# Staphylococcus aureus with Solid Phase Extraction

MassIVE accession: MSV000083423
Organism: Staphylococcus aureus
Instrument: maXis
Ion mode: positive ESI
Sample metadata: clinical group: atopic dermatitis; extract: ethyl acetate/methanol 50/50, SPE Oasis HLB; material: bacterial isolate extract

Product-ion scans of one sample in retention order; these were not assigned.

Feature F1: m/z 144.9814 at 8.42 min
[
103.954   37
104.074   3
121.932   10
121.965   100
131.964   33
144.980   77
]

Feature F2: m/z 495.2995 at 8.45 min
[
173.073   2
176.979   3
239.163   2
242.240   3
244.974   3
304.317   2
321.855   3
326.940   4
342.312   4
362.359   4
435.803   3
439.346   3
493.204   2
493.386   2
495.301   100
]

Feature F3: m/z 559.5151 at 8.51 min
[
101.066   10
222.862   11
236.139   3
243.086   11
293.137   9
307.188   13
307.252   8
313.114   14
324.835   3
353.167   10
457.261   8
515.327   8
527.374   6
545.814   10
559.507   100
]

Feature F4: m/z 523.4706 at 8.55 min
[
123.114   27
279.822   13
295.121   24
309.127   13
457.034   5
523.469   100
]

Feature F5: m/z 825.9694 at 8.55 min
[
228.905   10
243.896   13
245.893   9
250.876   12
256.921   10
266.914   10
299.932   11
317.935   8
320.892   9
412.836   16
561.926   10
567.559   12
602.693   10
693.924   21
693.968   20
739.441   17
823.549   11
825.971   100
]

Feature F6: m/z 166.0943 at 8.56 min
[
122.029   4
166.097   100
]

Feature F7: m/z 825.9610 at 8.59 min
[
232.055   42
263.908   43
267.113   54
323.157   37
356.895   37
370.789   50
400.919   37
407.127   42
431.942   48
449.123   43
469.895   41
499.994   32
505.890   40
541.958   42
559.379   36
693.951   100
740.446   39
787.045   41
]

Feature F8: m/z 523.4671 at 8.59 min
[
109.098   15
190.906   11
207.099   13
270.087   10
285.243   10
352.983   12
353.275   16
357.157   10
509.395   10
520.518   13
521.574   10
523.473   100
]

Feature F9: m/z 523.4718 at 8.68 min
[
155.086   10
177.160   11
207.207   10
232.091   9
269.070   12
298.330   7
372.969   9
407.177   4
415.234   8
443.311   7
495.146   13
503.443   11
509.414   6
521.567   11
523.467   100
]

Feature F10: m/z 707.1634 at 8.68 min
[
111.116   45
117.086   100
207.040   52
225.039   48
225.059   42
234.165   48
268.988   57
286.021   57
299.073   44
299.265   55
323.803   40
360.024   44
372.095   64
374.100   49
448.113   40
537.486   63
538.486   53
539.459   40
]

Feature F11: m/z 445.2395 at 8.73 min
[
107.966   15
284.168   11
284.810   13
324.884   12
399.242   9
400.228   11
400.735   15
406.993   12
443.299   7
445.237   100
]

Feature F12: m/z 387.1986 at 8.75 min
[
137.099   29
269.862   21
307.234   19
316.957   8
339.343   22
341.205   27
345.977   5
385.239   18
385.283   18
387.198   100
]

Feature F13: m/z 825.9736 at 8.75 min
[
191.006   21
198.928   20
245.897   36
256.903   26
271.931   34
277.134   26
295.139   20
337.911   30
469.909   26
470.916   21
471.930   21
487.031   25
571.578   28
581.936   31
693.927   23
693.973   27
739.458   20
825.971   100
]

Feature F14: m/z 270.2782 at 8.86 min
[
187.015   4
270.277   100
]

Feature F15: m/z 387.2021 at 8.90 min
[
96.094   80
184.893   100
244.192   66
255.108   25
273.138   86
328.149   84
385.177   68
385.247   57
]

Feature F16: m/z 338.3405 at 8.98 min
[
123.118   72
168.996   33
184.165   81
191.883   86
221.119   100
240.056   84
281.133   88
321.303   96
]

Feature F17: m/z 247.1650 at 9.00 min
[
80.949   25
107.059   19
124.085   100
125.164   4
182.124   21
189.108   23
230.057   30
247.164   44
]

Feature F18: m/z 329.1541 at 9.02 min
[
160.914   18
262.058   15
270.235   17
270.278   14
281.032   9
283.156   13
284.823   32
310.305   7
327.174   28
327.344   57
329.157   100
]

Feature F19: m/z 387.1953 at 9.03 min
[
210.106   8
216.935   15
221.028   10
255.133   6
281.121   11
283.156   15
326.356   12
327.187   11
339.252   11
341.189   10
352.081   11
385.267   12
387.197   100
]

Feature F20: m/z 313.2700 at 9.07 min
[
95.085   24
149.100   23
181.090   20
221.227   23
251.981   12
254.252   10
255.165   12
270.223   12
270.272   35
313.270   100
]

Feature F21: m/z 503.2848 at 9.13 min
[
142.956   22
205.036   23
241.095   23
300.046   17
333.829   20
416.021   17
457.283   17
464.994   22
471.341   25
500.243   11
503.278   100
]

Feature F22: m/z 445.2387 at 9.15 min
[
140.071   12
147.050   16
149.022   9
256.914   12
273.973   9
281.057   12
289.184   13
300.100   11
303.114   23
351.314   12
362.005   4
399.227   10
443.326   8
445.237   100
]

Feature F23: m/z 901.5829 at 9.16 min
[
189.233   5
194.995   5
229.152   5
285.248   6
315.209   5
349.161   6
405.129   10
417.246   6
439.229   5
618.327   6
645.343   21
657.450   4
659.359   10
690.451   6
736.442   7
753.434   5
872.557   7
901.582   100
]

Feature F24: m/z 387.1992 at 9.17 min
[
165.967   15
178.904   15
221.008   20
223.094   15
225.168   5
234.223   15
241.090   15
329.065   8
341.173   11
373.075   5
385.247   28
385.284   14
387.199   100
]

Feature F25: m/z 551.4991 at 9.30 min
[
95.084   17
97.102   9
111.108   9
207.223   9
296.262   9
327.283   8
551.503   100
]

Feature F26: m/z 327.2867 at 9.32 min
[
85.103   8
98.101   8
238.871   7
282.278   6
309.218   4
327.290   100
]

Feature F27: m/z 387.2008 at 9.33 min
[
133.086   12
289.257   13
341.169   14
385.257   31
387.201   100
]

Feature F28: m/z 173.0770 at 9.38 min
[
109.104   32
173.075   100
]

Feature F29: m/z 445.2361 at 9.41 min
[
204.080   73
327.192   100
399.236   48
429.084   89
443.205   46
443.326   51
]

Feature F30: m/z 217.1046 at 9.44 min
[
157.966   100
]
